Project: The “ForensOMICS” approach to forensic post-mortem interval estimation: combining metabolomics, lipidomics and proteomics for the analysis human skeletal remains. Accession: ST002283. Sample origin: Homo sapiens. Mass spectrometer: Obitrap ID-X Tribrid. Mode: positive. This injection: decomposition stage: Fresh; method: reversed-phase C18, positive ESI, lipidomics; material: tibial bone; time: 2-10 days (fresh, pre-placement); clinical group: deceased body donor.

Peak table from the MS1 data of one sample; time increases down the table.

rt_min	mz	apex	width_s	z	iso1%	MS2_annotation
11.48	860.667	7.6e6	2	1	45
11.48	658.511	7.6e6	2	1	33
11.48	549.417	7.5e6	68	-	-
11.48	1168.852	7.3e6	2	1	81
11.48	910.750	6.7e6	7	1	54
11.48	482.406	6.6e6	2	1	27
11.48	816.642	6.3e6	2	1	43
11.48	884.735	6.1e6	7	1	67
11.48	964.715	6.1e6	2	1	44
11.48	1008.741	6.1e6	2	1	54
11.48	600.469	5.9e6	2	1	28
11.48	702.537	5.8e6	2	1	28
11.48	876.662	5.8e6	2	1	37
11.48	920.688	5.7e6	2	1	45
11.48	512.417	5.5e6	2	1	31
11.48	1096.794	5.4e6	2	1	65
11.48	1140.820	5.4e6	2	1	64
11.48	1052.768	5.3e6	2	1	60
11.48	890.781	5.1e6	2	1	67
11.48	772.615	5.1e6	2	1	37
11.48	556.443	4.9e6	2	1	30
11.48	616.459	4.9e6	15	-	-
11.48	832.637	4.8e6	2	1	37
11.48	728.590	4.7e6	2	1	37
11.48	814.577	4.5e6	3	1	12
11.49	892.797	2.9e7	5	1	61
11.49	946.844	8.1e6	8	1	70
11.50	792.709	7.1e7	7	1	55
11.50	820.736	3.1e7	8	1	41
11.50	918.813	2.2e7	7	1	65	C57H108NO7+
11.50	797.664	6.2e6	9	1	58
11.50	897.753	5.6e6	5	1	62
11.53	823.680	8.7e6	8	-	-
11.53	818.724	9.6e7	9	1	56
11.55	824.683	4.7e6	8	-	-
11.56	874.777	4.4e6	8	1	23
11.57	844.739	7.3e7	8	1	61	TG 50:4, C53H94O6 [M+NH4]+
11.59	849.695	7.4e6	8	-	-
11.62	870.755	5.8e7	9	1	63	TG 52:5, C55H96O6 [M+NH4]+
11.65	875.711	5.8e6	11	-	-	C55H96O6 [M+Na]+
11.67	896.771	3.5e7	7	1	64	TG 54:6, C57H98O6 [M+NH4]+
11.67	898.784	2.1e7	9	1	49
11.68	924.801	1.1e7	7	1	66
11.72	806.724	7.0e6	7	1	59	TG 47:2, C50H92O6 [M+NH4]+
11.74	832.740	8.6e6	7	1	63	TG 49:3, C52H94O6 [M+NH4]+
11.74	886.750	5.6e6	5	1	63
11.80	858.755	7.5e6	7	1	60	TG 51:4, C54H96O6 [M+NH4]+
11.81	571.430	8.1e6	83	-	-
11.88	950.816	4.6e6	4	1	63	C61H108NO6+
11.88	922.786	9.5e6	5	1	72	TG 56:7, C59H100O6 [M+NH4]+
11.93	826.699	5.5e6	7	-	-
11.93	799.680	4.9e6	5	1	61
11.93	769.712	4.5e6	5	1	26
11.96	794.724	7.9e7	5	1	54
11.96	825.695	1.0e7	7	-	-	C51H94O6 [M+Na]+
11.96	768.709	8.2e6	5	-	-
11.96	820.740	2.1e8	6	1	57	TG 48:2, C51H94O6 [M+NH4]+
11.96	850.775	6.1e6	7	1	23
11.99	846.755	4.1e8	6	1	58	TG 50:3, C53H96O6 [M+NH4]+
11.99	875.786	3.3e7	9	1	24
11.99	851.710	1.3e7	7	1	67	C53H96O6 [M+Na]+
12.04	872.771	3.3e8	7	1	62
12.04	877.726	1.4e7	9	1	56
12.07	898.786	1.9e8	6	1	64	TG 54:5, C57H100O6 [M+NH4]+
12.08	926.817	2.1e7	8	1	72
12.08	903.742	7.8e6	9	-	-	C57H100O6 [M+Na]+
12.12	904.745	5.1e6	8	1	30
12.16	794.724	6.6e6	2	1	51
12.18	834.755	3.5e7	6	1	56	TG 49:2, C52H96O6 [M+NH4]+
12.18	808.740	1.4e7	5	1	57
12.18	863.788	6.8e6	6	-	-
12.18	839.710	5.6e6	5	1	46	C52H96O6 [M+Na]+
12.22	860.771	4.1e7	6	1	60	TG 51:3, C54H98O6 [M+NH4]+
12.24	886.786	1.6e7	7	1	61	TG 53:4, C56H100O6 [M+NH4]+
12.24	888.800	1.4e7	7	1	59
12.24	865.726	5.7e6	6	1	60	C54H98O6 [M+Na]+
12.32	898.786	2.0e7	5	1	64
12.32	924.802	1.4e7	10	1	65	TG 56:6, C59H102O6 [M+NH4]+
12.32	926.814	8.8e6	6	1	50
12.32	952.832	4.8e6	7	1	71
12.35	571.931	5.5e6	21	-	-
12.41	853.726	1.3e7	6	1	70	C53H98O6 [M+Na]+
12.41	872.770	1.1e7	2	1	74
12.41	846.755	9.4e6	3	1	63
12.41	878.804	7.8e6	11	1	21
12.41	820.739	5.4e6	3	1	62
12.42	848.771	4.6e8	6	1	58	TG 50:2, C53H98O6 [M+NH4]+
12.42	822.755	1.5e8	5	1	60	TG 48:1, C51H96O6 [M+NH4]+
12.42	796.740	7.3e6	5	1	58	TG 46:0, C49H94O6 [M+NH4]+
12.46	874.787	6.0e8	8	1	61
12.51	900.802	3.1e8	8	1	64
12.51	872.771	1.5e7	2	-	-
12.51	846.755	1.1e7	3	-	-	TG 50:3, C53H96O6 [M+NH4]+
12.51	898.786	7.4e6	4	-	-
12.51	799.559	6.4e6	5	-	-
12.51	1124.825	5.1e6	5	-	-
12.51	1168.851	4.9e6	5	1	67
12.53	879.742	1.5e7	12	1	69
12.53	905.757	1.1e7	10	1	60
12.55	928.833	2.7e7	8	1	68
12.55	926.818	1.1e7	12	1	69	TG 56:5, C59H104O6 [M+NH4]+
12.65	874.787	1.3e8	2	1	60
12.65	848.771	6.5e7	2	1	56	TG 50:2, C53H98O6 [M+NH4]+
12.65	872.771	2.1e7	3	1	65
12.65	822.755	1.8e7	2	1	54	C51H96O6 [M+NH4]+
12.65	846.756	1.7e7	3	1	60	TG 50:3, C53H96O6 [M+NH4]+
12.65	898.787	1.2e7	3	1	61
12.65	820.741	1.1e7	3	1	45
12.65	1124.826	6.5e6	2	1	56
12.65	1080.800	6.4e6	2	1	57
12.65	482.407	5.8e6	2	-	-
12.66	862.787	6.3e7	6	1	60	TG 51:2, C54H100O6 [M+NH4]+
12.66	836.771	2.3e7	6	1	57	TG 49:1, C52H98O6 [M+NH4]+
12.66	889.806	2.3e7	9	1	86
12.67	867.742	6.9e6	7	1	58
12.70	888.802	3.5e7	9	-	-	TG 53:3, C56H102O6 [M+NH4]+
12.70	916.833	9.8e6	9	1	60
12.70	893.758	4.9e6	9	1	56
12.70	914.818	4.5e6	6	1	73	TG 55:4, C58H104O6 [M+NH4]+
12.80	874.787	7.0e7	2	1	61	TG 52:3, C55H100O6 [M+NH4]+
12.80	900.803	3.8e7	2	1	64
12.80	848.771	3.6e7	2	1	56	TG 50:2, C53H98O6 [M+NH4]+
12.80	822.755	1.0e7	3	1	53
12.80	846.756	9.9e6	4	-	-
12.80	926.818	6.6e6	5	-	-	TG 56:5, C59H104O6 [M+NH4]+
12.80	820.741	5.8e6	5	-	-
12.88	876.802	5.7e8	7	-	-	TG 52:2, C55H102O6 [M+NH4]+
12.88	881.757	1.7e7	10	-	-	C55H102O6 [M+Na]+
12.89	874.786	8.6e6	2	1	53	TG 52:3, C55H100O6 [M+NH4]+
12.92	902.817	3.6e8	8	1	63	TG 54:3, C57H104O6 [M+NH4]+
12.92	877.805	3.5e8	7	1	34
12.92	850.786	1.4e8	6	1	58
12.92	928.833	1.5e7	8	-	-	TG 56:4, C59H106O6 [M+NH4]+
12.92	882.761	1.0e7	9	-	-
12.94	930.848	2.7e7	13	-	-	C59H112NO6+
12.94	907.773	1.2e7	13	1	60	C57H104O6 [M+Na]+
12.94	929.836	1.1e7	8	-	-
12.97	931.852	1.8e7	13	1	33
12.99	874.787	8.5e7	2	1	62	C55H104NO6+
12.99	848.771	4.4e7	3	1	58	TG 50:2, C53H98O6 [M+NH4]+
12.99	900.802	4.3e7	2	1	61
12.99	857.600	8.4e6	2	2	82
12.99	1080.799	8.1e6	2	1	57
12.99	1124.826	8.1e6	2	1	62
12.99	992.747	8.0e6	2	1	58
12.99	948.721	7.8e6	2	1	47
12.99	1036.773	7.6e6	2	1	59
12.99	1168.852	7.6e6	2	1	58
12.99	526.433	7.3e6	2	1	27
12.99	570.459	6.8e6	2	1	36
12.99	904.693	6.6e6	2	1	52
12.99	658.512	6.3e6	2	1	32
12.99	860.668	6.1e6	2	1	53
12.99	614.485	6.0e6	2	1	34
12.99	879.613	6.0e6	2	2	96
12.99	816.642	5.3e6	2	1	50
12.99	920.689	5.3e6	2	1	49
12.99	1096.794	5.2e6	2	1	56
12.99	821.572	5.1e6	12	1	47
12.99	1052.768	5.1e6	2	1	56
12.99	1008.741	4.8e6	2	1	58
12.99	964.715	4.7e6	2	1	58
13.09	874.786	8.5e6	2	1	65
13.09	900.802	4.7e6	2	1	55
13.10	916.834	6.8e6	7	1	69	TG 55:3, C58H106O6 [M+NH4]+
13.15	890.818	2.3e7	7	1	62	TG 53:2, C56H104O6 [M+NH4]+
13.15	864.802	1.1e7	10	1	57	TG 51:1, C54H102O6 [M+NH4]+
13.15	918.847	6.2e6	9	-	-
13.17	876.802	8.7e6	3	-	-
13.17	874.787	4.8e6	2	1	60
13.26	876.801	1.3e7	2	1	59	TG 52:2, C55H102O6 [M+NH4]+
13.26	902.817	1.0e7	2	1	58	TG 54:3, C57H104O6 [M+NH4]+
13.26	874.786	9.9e6	2	1	59
13.26	900.802	5.1e6	2	1	62
13.26	848.770	4.6e6	2	1	63
13.32	930.849	3.2e7	6	1	70
13.32	958.880	5.8e6	4	1	73
13.36	876.802	2.3e7	2	1	59	C55H102O6 [M+NH4]+
13.36	902.818	1.7e7	2	1	64	C57H108NO6+
13.36	874.787	1.5e7	2	1	60
13.36	848.771	7.6e6	2	1	60
13.36	900.803	7.5e6	2	1	67
13.36	850.785	5.6e6	2	1	60
13.38	904.833	1.9e8	5	1	62	TG 54:2, C57H106O6 [M+NH4]+
13.38	878.818	8.9e7	5	1	61	TG 52:1, C55H104O6 [M+NH4]+
13.38	932.863	3.2e7	7	1	59	TG 56:2, C59H110O6 [M+NH4]+
13.38	909.789	1.3e7	8	1	61	C57H106O6 [M+Na]+
13.39	883.773	5.9e6	7	1	58	C55H104O6 [M+Na]+
13.42	876.801	1.9e7	2	1	59	TG 52:2, C55H102O6 [M+NH4]+
13.42	902.817	1.5e7	2	1	58	TG 54:3, C57H104O6 [M+NH4]+
13.42	874.786	1.1e7	2	-	-
13.42	900.802	6.7e6	2	-	-
13.42	848.770	5.7e6	2	-	-	TG 50:2, C53H98O6 [M+NH4]+
13.48	876.802	4.6e7	2	1	58	TG 52:2, C55H102O6 [M+NH4]+
13.48	902.818	3.2e7	2	1	64	TG 54:3, C57H104O6 [M+NH4]+
13.48	874.787	2.8e7	2	1	57
13.48	900.803	1.4e7	2	1	61
13.48	848.771	1.4e7	2	1	58	TG 50:2, C53H98O6 [M+NH4]+
13.48	850.785	1.1e7	2	1	51
13.48	872.771	4.8e6	3	1	58
13.48	822.755	4.4e6	4	1	50
13.54	876.802	1.9e7	2	1	61	TG 52:2, C55H102O6 [M+NH4]+
13.54	902.818	1.4e7	2	1	61	TG 54:3, C57H104O6 [M+NH4]+
13.54	874.787	1.0e7	2	1	63
13.54	848.771	5.5e6	2	1	57	TG 50:2, C53H98O6 [M+NH4]+
13.54	900.802	5.2e6	2	1	71
13.54	850.785	4.6e6	2	1	57
13.64	932.792	5.5e6	4	1	59
13.64	848.771	4.7e6	3	-	-	TG 50:2, C53H98O6 [M+NH4]+
13.72	876.801	1.1e7	2	1	56	TG 52:2, C55H102O6 [M+NH4]+
13.72	874.786	8.2e6	2	1	58
13.72	902.817	7.6e6	2	1	68	TG 54:3, C57H104O6 [M+NH4]+
13.76	876.802	3.8e7	2	1	62	TG 52:2, C55H102O6 [M+NH4]+
13.76	902.817	2.6e7	2	1	61	TG 54:3, C57H104O6 [M+NH4]+
13.76	874.786	1.9e7	2	1	61
13.76	900.802	9.8e6	2	1	69
13.76	848.770	9.4e6	2	-	-	TG 50:2, C53H98O6 [M+NH4]+
13.76	850.785	8.8e6	2	1	53
13.79	906.776	1.2e7	3	1	62
13.79	932.792	1.0e7	3	1	64
13.79	904.761	7.6e6	2	1	64
13.79	934.806	6.5e6	2	1	49
13.79	872.771	5.5e6	3	1	51
13.79	846.756	5.1e6	2	1	60	TG 50:3, C53H96O6 [M+NH4]+
13.79	930.777	4.9e6	2	1	67
13.79	890.781	4.5e6	4	-	-
13.83	906.848	1.1e7	5	1	64	TG 54:1, C57H108O6 [M+NH4]+
13.83	932.864	7.1e6	4	1	63	TG 56:2, C59H110O6 [M+NH4]+
13.85	876.801	7.3e7	2	1	61	TG 52:2, C55H102O6 [M+NH4]+
13.85	902.817	5.3e7	2	1	64	TG 54:3, C57H104O6 [M+NH4]+
13.85	874.786	3.9e7	2	1	58
13.85	900.802	2.2e7	2	1	50
13.85	848.770	2.0e7	2	1	53	TG 50:2, C53H98O6 [M+NH4]+
13.85	850.785	1.8e7	2	1	58
13.85	906.775	1.5e7	2	1	92
13.85	932.791	1.4e7	2	1	51
13.85	992.746	1.3e7	2	1	52
13.85	1036.773	1.3e7	2	1	47
13.85	1080.799	1.3e7	2	1	55
13.85	857.600	1.3e7	2	2	80
13.85	1124.825	1.2e7	2	1	56
13.85	1168.851	1.1e7	2	1	65
13.85	904.694	1.1e7	2	1	45
13.85	526.432	1.1e7	2	1	31
13.85	879.613	9.8e6	2	2	78
13.85	860.667	9.8e6	2	1	65
13.85	881.758	9.6e6	2	1	31
13.85	872.770	9.3e6	2	1	82
13.85	948.720	9.3e6	2	1	74
13.85	570.458	9.2e6	2	1	37
13.85	846.755	9.1e6	2	1	53	TG 50:3, C53H96O6 [M+NH4]+
13.85	658.511	9.0e6	2	1	32
13.85	904.760	9.0e6	3	-	-
13.85	905.762	8.9e6	2	-	-
13.85	482.406	8.9e6	2	1	24
13.85	1008.741	8.4e6	2	1	52
13.85	816.641	8.2e6	2	1	39
13.85	901.626	8.0e6	2	2	72
13.85	772.616	7.5e6	2	1	30
13.85	879.744	7.4e6	2	1	73
13.85	512.417	7.4e6	2	1	29
13.85	964.715	7.2e6	2	1	51
13.85	822.755	6.7e6	3	1	44
13.85	556.443	6.6e6	2	1	24
13.85	920.688	6.5e6	2	1	45
13.85	1096.794	6.4e6	2	1	87
13.85	1052.768	6.4e6	2	1	67
13.85	1140.820	6.3e6	2	1	54
13.85	702.538	5.9e6	2	1	31
13.85	1184.846	5.9e6	2	1	85
13.85	878.744	5.8e6	3	-	-
13.85	888.765	5.8e6	3	-	-
13.85	600.469	5.4e6	2	1	51
13.85	468.391	5.3e6	2	-	-
13.85	820.740	5.2e6	4	1	43
13.85	788.610	5.1e6	2	1	36
13.85	930.776	5.0e6	4	1	79
13.85	890.780	4.9e6	3	-	-
13.85	644.495	4.9e6	2	-	-
13.85	923.640	4.8e6	2	1	60
13.85	727.027	4.6e6	2	-	-
13.85	923.774	4.6e6	4	-	-
13.85	916.796	4.4e6	2	1	76	C57H106NO7+
13.94	876.802	3.1e7	2	1	58	TG 52:2, C55H102O6 [M+NH4]+
13.94	902.818	2.3e7	2	1	61	TG 54:3, C57H104O6 [M+NH4]+
13.94	850.785	7.7e6	2	1	57
13.94	1125.829	4.8e6	2	-	-
13.94	920.689	4.4e6	3	-	-
13.99	906.775	3.8e7	2	1	58
13.99	874.786	3.6e7	3	1	57
13.99	932.791	3.0e7	2	1	63
13.99	904.760	2.6e7	2	1	61
13.99	791.561	2.5e7	3	1	44
13.99	813.574	1.8e7	3	1	49
13.99	877.805	1.8e7	3	1	26
13.99	835.587	1.8e7	3	1	41
13.99	930.776	1.5e7	3	-	-
13.99	992.746	1.5e7	2	1	52
13.99	872.770	1.5e7	3	-	-
13.99	526.432	1.5e7	2	1	25
13.99	1036.772	1.5e7	3	1	64
13.99	1124.824	1.5e7	3	1	75
13.99	1168.850	1.5e7	2	1	64
13.99	948.720	1.5e7	3	1	61
13.99	1080.798	1.4e7	3	1	61
13.99	756.034	1.4e7	3	2	50
13.99	890.780	1.3e7	3	1	58
13.99	904.694	1.3e7	2	1	50
13.99	614.485	1.3e7	3	1	43
13.99	846.755	1.3e7	3	1	55	TG 50:3, C53H96O6 [M+NH4]+
13.99	878.743	1.2e7	2	1	87
13.99	860.667	1.2e7	3	1	66
13.99	570.458	1.2e7	3	1	34
13.99	880.757	1.2e7	3	1	77
13.99	658.511	1.1e7	2	1	37
13.99	948.785	1.1e7	3	1	56
13.99	770.551	1.1e7	4	-	-
13.99	702.537	1.1e7	2	1	25
13.99	816.641	1.1e7	2	1	40
13.99	916.796	1.1e7	2	1	55
13.99	922.769	1.1e7	3	1	73
13.99	482.406	1.0e7	3	1	22
13.99	1008.741	1.0e7	2	1	56
13.99	1052.767	9.6e6	3	1	60
13.99	876.662	9.6e6	2	1	40
13.99	920.688	9.5e6	2	1	53
13.99	778.047	9.4e6	3	2	68
13.99	556.443	8.5e6	3	-	-
13.99	1140.819	8.5e6	2	1	51
13.99	772.615	8.4e6	3	1	52
13.99	820.739	8.3e6	3	1	56
13.99	964.714	8.3e6	2	1	55
13.99	924.785	8.2e6	2	1	72
13.99	512.417	8.1e6	3	1	36
13.99	920.754	7.9e6	2	-	-
13.99	788.610	7.9e6	2	-	-
13.99	1096.793	7.6e6	3	-	-
13.99	937.747	7.6e6	3	1	80
13.99	600.469	7.5e6	2	-	-
13.99	950.801	7.4e6	3	1	73
13.99	728.590	7.3e6	2	1	44
13.99	843.584	7.2e6	3	1	53
13.99	964.780	6.8e6	2	1	49
13.99	1184.846	6.8e6	3	1	70
13.99	746.564	6.7e6	2	-	-
13.99	832.636	6.6e6	2	1	56
13.99	644.495	6.0e6	2	1	37
13.99	468.391	6.0e6	3	1	27
13.99	862.749	6.0e6	4	1	55
13.99	782.651	5.9e6	3	1	58
13.99	853.729	5.8e6	2	1	68
13.99	914.780	5.6e6	4	1	75
13.99	946.770	5.6e6	4	1	76
13.99	684.563	5.5e6	3	-	-
13.99	744.584	5.5e6	2	-	-
13.99	688.522	5.5e6	2	-	-
13.99	864.764	5.4e6	3	1	53
13.99	876.728	5.2e6	2	-	-
13.99	865.597	5.0e6	2	1	68
13.99	887.610	4.9e6	2	-	-
13.99	700.558	4.7e6	2	1	42
13.99	808.667	4.7e6	3	1	61
13.99	902.743	4.6e6	4	-	-
13.99	955.757	4.6e6	4	-	-
13.99	771.052	4.5e6	4	-	-
13.99	732.547	4.4e6	2	-	-
14.00	902.816	1.8e7	3	1	69	TG 54:3, C57H104O6 [M+NH4]+
14.00	900.801	1.7e7	3	1	69
14.00	849.773	1.1e7	3	1	71
14.00	888.765	8.0e6	2	1	85
14.00	898.784	5.5e6	2	-	-
14.00	438.380	4.8e6	3	-	-
14.00	909.716	4.7e6	3	1	63
14.00	822.753	4.5e6	3	1	67
14.05	792.063	2.1e7	10	-	-
14.05	992.748	1.9e7	2	1	56
14.05	948.722	1.8e7	2	1	54
14.05	1036.774	1.8e7	2	1	55
14.05	814.077	1.8e7	3	1	20
14.05	755.533	1.8e7	3	-	-
14.05	1124.827	1.7e7	2	1	66
14.05	1080.801	1.7e7	2	1	68
14.05	570.459	1.7e7	2	1	34
14.05	777.546	1.6e7	2	-	-
14.05	1168.853	1.6e7	2	1	65
14.05	836.090	1.5e7	2	1	21
14.05	614.485	1.5e7	2	1	37
14.05	904.695	1.5e7	2	1	57
14.05	860.669	1.5e7	2	1	55
14.05	526.433	1.5e7	2	-	-
14.05	857.601	1.5e7	2	2	86
14.05	658.512	1.4e7	2	1	34
14.05	816.643	1.3e7	2	1	44
14.05	799.559	1.3e7	2	2	80
14.05	964.717	1.2e7	2	1	49
14.05	879.614	1.2e7	2	2	91
14.05	920.690	1.1e7	2	1	42
14.05	1008.743	1.1e7	2	1	53
14.05	1052.769	1.1e7	2	1	68
14.05	772.616	1.1e7	2	1	52
